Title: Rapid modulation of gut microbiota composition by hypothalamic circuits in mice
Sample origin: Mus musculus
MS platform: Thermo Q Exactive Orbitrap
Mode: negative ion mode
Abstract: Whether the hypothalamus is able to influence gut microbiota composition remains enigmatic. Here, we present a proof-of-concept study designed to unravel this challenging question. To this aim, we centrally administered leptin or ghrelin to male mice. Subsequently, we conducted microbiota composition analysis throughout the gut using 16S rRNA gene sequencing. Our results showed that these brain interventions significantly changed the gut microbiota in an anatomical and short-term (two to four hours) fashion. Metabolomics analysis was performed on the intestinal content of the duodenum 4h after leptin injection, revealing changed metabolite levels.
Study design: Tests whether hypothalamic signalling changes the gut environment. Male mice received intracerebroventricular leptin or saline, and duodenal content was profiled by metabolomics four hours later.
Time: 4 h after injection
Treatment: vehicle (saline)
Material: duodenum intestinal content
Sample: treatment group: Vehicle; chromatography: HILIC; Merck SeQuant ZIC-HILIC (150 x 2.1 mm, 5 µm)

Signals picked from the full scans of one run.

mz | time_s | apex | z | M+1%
182.9805 | 1139 | 6.5e4 | - | -
126.0210 | 1139 | 4.8e4 | - | -
164.9485 | 1139 | 4.6e4 | - | -
114.9911 | 1139 | 3.4e4 | - | -
239.0777 | 1139 | 3.3e4 | - | -
248.9605 | 1142 | 9.1e4 | - | -
96.0100 | 1142 | 4.5e4 | - | -
177.0413 | 1142 | 4.2e4 | - | -
170.9454 | 1142 | 4.1e4 | - | -
112.0417 | 1142 | 3.6e4 | - | -
90.9813 | 1145 | 4.1e5 | - | -
68.9958 | 1145 | 3.4e5 | - | -
204.9251 | 1145 | 6.5e4 | - | -
136.0358 | 1145 | 5.8e4 | - | -
310.9317 | 1145 | 4.4e4 | - | -
128.8794 | 1145 | 3.6e4 | - | -
248.8870 | 1148 | 4.0e4 | - | -
170.8343 | 1152 | 3.2e5 | - | -
168.8373 | 1152 | 2.4e5 | - | -
172.8310 | 1152 | 1.7e5 | - | -
197.8529 | 1152 | 1.2e5 | - | -
174.8300 | 1152 | 8.3e4 | - | -
199.8508 | 1152 | 6.5e4 | - | -
84.9913 | 1152 | 5.6e4 | - | -
145.9509 | 1152 | 5.4e4 | - | -
98.0256 | 1152 | 4.9e4 | - | -
118.0241 | 1152 | 4.5e4 | - | -
160.0414 | 1152 | 2.9e4 | - | -
255.9217 | 1152 | 2.6e4 | - | -
110.9866 | 1155 | 3.9e4 | - | -
91.0276 | 1158 | 4.1e5 | - | -
195.8559 | 1158 | 1.4e5 | - | -
146.0294 | 1158 | 5.4e4 | - | -
130.9935 | 1158 | 3.7e4 | - | -
159.9663 | 1158 | 3.6e4 | - | -
118.9053 | 1161 | 6.6e4 | - | -
325.2386 | 1161 | 5.8e4 | - | -
210.8679 | 1161 | 4.9e4 | - | -
297.2437 | 1161 | 4.0e4 | - | -
311.2228 | 1161 | 3.9e4 | - | -
